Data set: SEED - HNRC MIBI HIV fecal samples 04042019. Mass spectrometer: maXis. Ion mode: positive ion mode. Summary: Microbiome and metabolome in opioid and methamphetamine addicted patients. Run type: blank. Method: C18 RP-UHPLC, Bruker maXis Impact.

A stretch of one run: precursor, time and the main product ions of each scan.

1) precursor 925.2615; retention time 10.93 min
mz,intensity
223.0624,16
281.0475,11
285.0074,13
297.0821,8
299.0596,26
341.0151,10
355.0673,100
356.0685,36
357.0654,19
359.0255,28
360.0261,10
371.0975,49
372.0991,20
373.0930,12
429.0849,31
430.0848,12
431.0840,9
445.1168,16

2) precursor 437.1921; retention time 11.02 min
mz,intensity
89.0592,4
91.0527,4
115.9614,13
117.9590,10
163.1121,4
179.9823,5
187.0247,5
189.0045,4
205.0810,5
209.0779,5
237.1163,5
303.1157,5
337.1650,8
375.9687,5
379.1641,5
434.2921,4
435.2030,7
437.1883,100

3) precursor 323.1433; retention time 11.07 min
mz,intensity
115.9624,36
116.9708,11
174.8615,14
192.8740,27
202.8622,17
210.8822,23
215.8872,93
220.8656,40
228.8924,23
230.8652,19
231.9021,11
233.8987,100
238.8774,49
243.8806,40
246.9053,16
251.9102,25
256.8897,21
261.8908,48

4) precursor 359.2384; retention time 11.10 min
mz,intensity
111.0461,7
115.9650,11
117.9626,6
123.0426,6
123.0791,9
129.0522,6
133.9731,14
139.0791,6
147.1181,5
159.9858,7
186.9969,6
192.9913,6
225.9896,6
229.0061,7
229.0474,8
298.0559,5
359.2381,100

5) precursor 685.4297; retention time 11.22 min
mz,intensity
115.9639,8
117.9540,4
119.0853,5
123.0762,5
135.0801,4
179.1062,3
197.0795,5
211.1455,7
212.1450,4
259.0198,5
276.9116,3
291.1197,5
355.0670,7
438.1837,4
683.3958,5
683.4287,5
683.5995,4
685.4271,100

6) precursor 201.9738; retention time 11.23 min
mz,intensity
73.9282,13
105.9803,9
113.9602,9
114.9553,100
115.9635,26
116.9521,27
116.9691,14
123.0801,9
128.9615,13
131.9730,34
132.9659,20
133.9737,77
134.9614,17
135.9684,27
143.9689,32
151.9833,16
188.0382,10
200.2379,11

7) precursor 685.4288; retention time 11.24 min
mz,intensity
117.9567,3
119.0874,4
123.0427,3
123.1150,3
133.0823,2
152.0824,3
197.0759,5
209.0802,3
250.1151,2
265.1054,4
265.1467,2
299.0627,3
359.0287,3
400.9930,3
415.0217,3
683.4391,5
683.5066,5
685.4303,100

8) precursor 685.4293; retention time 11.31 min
mz,intensity
685.4293,100

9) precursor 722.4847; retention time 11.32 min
mz,intensity
383.1396,2
439.2018,10
440.2001,2
495.2616,55
496.2652,19
497.2669,2
551.3236,64
552.3270,25
553.3309,5
607.3850,57
608.3885,25
609.3928,5
663.4478,38
664.4491,20
665.4543,4
685.4297,100
686.4328,21

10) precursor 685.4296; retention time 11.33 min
mz,intensity
685.4296,100

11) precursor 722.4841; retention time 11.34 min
mz,intensity
383.1384,2
439.2014,8
440.2031,3
495.2620,44
496.2664,14
497.2651,2
551.3235,49
552.3275,16
553.3309,5
607.3857,45
608.3898,18
609.3920,4
663.4472,30
664.4520,14
665.4536,4
685.4302,100
686.4342,20
703.4412,2

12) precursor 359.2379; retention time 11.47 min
mz,intensity
81.0692,5
115.9623,9
117.9574,7
175.0098,7
225.0069,5
259.1653,5
283.0936,4
301.1300,5
359.2373,100

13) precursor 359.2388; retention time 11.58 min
mz,intensity
90.9728,5
117.9566,5
119.9533,5
147.0032,5
156.9886,5
231.0599,5
359.2360,100

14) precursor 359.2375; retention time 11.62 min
mz,intensity
115.9640,5
123.0405,5
357.1926,5
359.2359,100

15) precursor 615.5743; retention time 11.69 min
mz,intensity
137.0560,1
175.0354,1
181.0827,1
197.0784,1
226.9504,1
237.1096,1
267.1149,1
286.9851,1
321.1389,1
437.1878,1
495.2892,1
559.5062,2
612.4246,1
613.2948,1
613.4005,1
613.5086,1
613.5415,1
615.5743,100

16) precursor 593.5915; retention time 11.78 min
mz,intensity
90.9740,6
184.8877,4
215.0292,5
259.1251,6
309.3224,29
310.3097,100
311.3091,12
321.1343,5
327.3340,15
328.3374,12
349.1623,5
365.1925,4
590.9789,4
591.2679,6
591.3679,10
591.4126,11
593.5898,4

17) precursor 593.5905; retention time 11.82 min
mz,intensity
64.9788,7
137.0583,6
184.9831,7
203.0642,9
268.9965,5
309.3243,19
310.3067,100
311.3100,26
323.1519,6
327.3341,21
328.3418,8
526.3214,5
591.3949,16
593.5959,9

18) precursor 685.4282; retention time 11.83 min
mz,intensity
90.9761,2
158.9643,3
170.9648,2
216.9214,2
226.9506,3
287.1554,2
293.1756,2
295.1122,3
296.1531,2
311.1440,2
323.1750,2
331.1196,2
437.1829,2
519.2538,3
683.4391,4
683.5958,2
683.6544,2
685.4278,100

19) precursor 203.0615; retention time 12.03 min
mz,intensity
115.9609,6
118.0545,4
122.0692,6
133.9739,18
135.9671,6
136.0254,5
143.9686,14
159.0898,14
162.0666,5
163.0311,6
169.0717,5
187.0989,5
188.0407,11
203.0620,100

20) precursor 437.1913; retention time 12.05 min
mz,intensity
90.9765,26
107.9668,6
132.9841,6
158.9645,8
161.0172,7
175.0351,5
177.0855,5
184.8890,16
184.9751,8
231.0935,8
263.1204,6
303.1139,8
435.1915,5
435.2358,5
437.1913,100
